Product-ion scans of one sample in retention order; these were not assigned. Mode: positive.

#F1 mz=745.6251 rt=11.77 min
654.1701 45
631.4682 62
611.9037 50
611.5779 42
500.8030 66
412.0946 81
404.2821 100
156.8239 45
140.8320 42
104.0212 52

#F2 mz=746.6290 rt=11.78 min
629.1731 21
604.0002 24
569.9222 38
335.3505 100
124.1442 35
96.0202 21
90.0629 38
89.0575 29
87.0598 25
87.0453 24

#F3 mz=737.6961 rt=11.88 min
737.6984 100
516.4736 32
450.2764 43
435.3870 31
421.3908 37
381.3373 50
369.3533 27
287.2703 40
125.1339 39
81.0670 53

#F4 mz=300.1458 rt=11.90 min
300.1414 39
208.0595 25
166.0565 8
162.0756 9
106.1190 7
106.0938 15
106.0614 100
93.0658 8
85.0987 19
60.0798 19

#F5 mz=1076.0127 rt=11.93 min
1076.0227 16
608.2667 5
570.9147 8
383.3626 10
370.3520 5
369.4378 12
369.3524 100
339.2979 5
233.2327 6
83.0839 9

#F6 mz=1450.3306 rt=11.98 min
1030.4005 10
875.2093 13
743.6631 100
734.7592 13
730.6698 12
729.6431 28
684.4001 14
578.5038 12
401.2195 10
306.8069 19

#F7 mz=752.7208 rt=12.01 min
397.3759 14
374.3522 8
369.4394 10
369.3536 100
201.1608 9
192.1844 10
177.1227 6
163.1416 14
135.1137 19
133.0938 8

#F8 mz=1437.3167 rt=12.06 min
730.6548 51
730.0109 3
729.8276 4
729.6473 100
69.0736 10

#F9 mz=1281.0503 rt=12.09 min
877.6819 19
629.5268 12
369.3524 100
305.2527 15
263.1272 32
237.1092 17
197.0823 37
149.1314 23
147.1140 15
85.0980 20

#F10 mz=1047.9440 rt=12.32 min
1047.9377 100
635.5836 5
415.9045 7
371.3525 7
370.3482 17
369.3528 11
193.1917 5
138.0180 6
125.1303 6
111.8911 7

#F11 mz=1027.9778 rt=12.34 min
1027.9741 48
984.9793 10
983.9869 100
739.6931 22
725.6844 5
695.7059 35
681.6859 6
369.3524 8
355.3365 5
287.2751 7

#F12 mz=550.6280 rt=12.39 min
550.6251 100
522.1236 6
516.8643 11
368.8406 6
368.3601 6
339.4201 7
305.2776 7
175.1287 4
175.1076 7
156.8168 5

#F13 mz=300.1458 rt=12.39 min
300.1433 67
228.8499 13
205.1249 21
187.9502 15
147.0262 18
137.0529 24
118.9982 22
106.0963 15
106.0678 100
93.0595 30

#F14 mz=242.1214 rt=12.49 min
188.0130 16
185.0820 11
185.0525 39
183.2216 9
182.0639 28
178.0704 10
106.1233 10
106.0685 100
96.0401 13
84.9600 11

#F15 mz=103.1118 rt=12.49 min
100.4663 10
67.0575 21
66.1945 13
64.5049 10
56.2646 10
54.2662 10
52.1337 13
43.0502 100
40.2252 17

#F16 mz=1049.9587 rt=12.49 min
1049.9551 100
1031.0775 16
956.7022 24
597.4669 11
502.9921 11
375.3912 21
339.9879 11
218.9235 25
205.1582 20
148.1564 12

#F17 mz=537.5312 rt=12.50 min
418.3213 53
310.9883 22
310.3152 34
299.3082 50
282.2778 78
281.2972 41
272.8616 29
254.2489 100
242.9491 29
133.0869 25

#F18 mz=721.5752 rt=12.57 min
721.5711 100
590.4404 8
515.0187 8
403.0609 8
397.2689 88
382.8958 7
360.3091 7
347.2796 11
196.9293 8
59.0611 18

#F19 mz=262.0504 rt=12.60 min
232.1358 16
211.7809 7
160.1085 17
141.9325 100
114.9829 8
114.9483 32
110.9929 9
107.0895 15
98.0656 11
75.9934 8

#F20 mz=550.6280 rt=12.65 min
550.6271 100
501.3714 11
496.9686 19
470.8700 9
406.4151 17
391.1564 15
379.1396 8
379.0735 20
274.8340 10
122.0499 10

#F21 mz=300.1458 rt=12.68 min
300.1479 70
282.1297 27
264.1137 40
216.0400 28
181.1143 22
149.0414 47
147.0263 14
138.8824 12
107.0635 12
106.0687 100

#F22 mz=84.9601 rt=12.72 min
83.2585 10
71.7706 19
64.2834 14
63.5024 11
58.8090 14
58.4968 10
57.5462 12
56.9645 100
47.4794 10
40.9668 28

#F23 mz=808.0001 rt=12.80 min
807.9951 100
763.7363 9
641.4135 9
622.7788 10
610.1432 10
448.4541 12
210.8708 9
180.1328 11
103.8905 17
74.9735 9

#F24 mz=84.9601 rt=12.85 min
68.8997 9
66.9021 9
41.0165 20
40.9676 100

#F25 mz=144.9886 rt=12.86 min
115.0882 9
103.9583 27
84.9609 8
62.9286 100
41.0013 9
40.9677 8

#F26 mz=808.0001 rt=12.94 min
807.9963 100
730.3717 8
696.0593 5
659.1013 6
570.6891 6
543.3325 5
542.1561 10
431.9494 9
300.7087 6
100.0603 6

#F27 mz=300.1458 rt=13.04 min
227.8491 15
214.2543 13
178.9757 25
168.0484 78
106.0627 100
89.0593 76
72.9094 12
54.9757 10
45.0497 13
45.0320 79

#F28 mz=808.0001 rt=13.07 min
807.9971 100
769.9851 9
759.0291 9
658.9686 8
619.6569 8
520.1284 8
401.3674 8
292.0961 10
280.0196 8
219.9734 9

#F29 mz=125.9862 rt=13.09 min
120.0446 17
116.0312 9
108.0133 9
85.0127 9
84.9605 100
43.0559 18
40.9697 32
40.0106 9

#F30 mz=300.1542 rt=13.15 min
240.2474 22
210.8036 24
148.1599 24
118.0540 21
115.1178 26
115.0840 66
106.0698 62
89.0967 27
89.0543 100
60.8933 24

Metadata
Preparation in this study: Urine frozen at -80 C; analysed by Q-TOF LC-MS/MS in positive mode; pooled group samples injected at two volumes.
Run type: pooled QC
Method: Q-TOF LC-MS/MS positive mode
Title: Metabolomics Workbench ST000329 - GNPS - Minimal change disease and focal segmental sclerosis in urine
Accession: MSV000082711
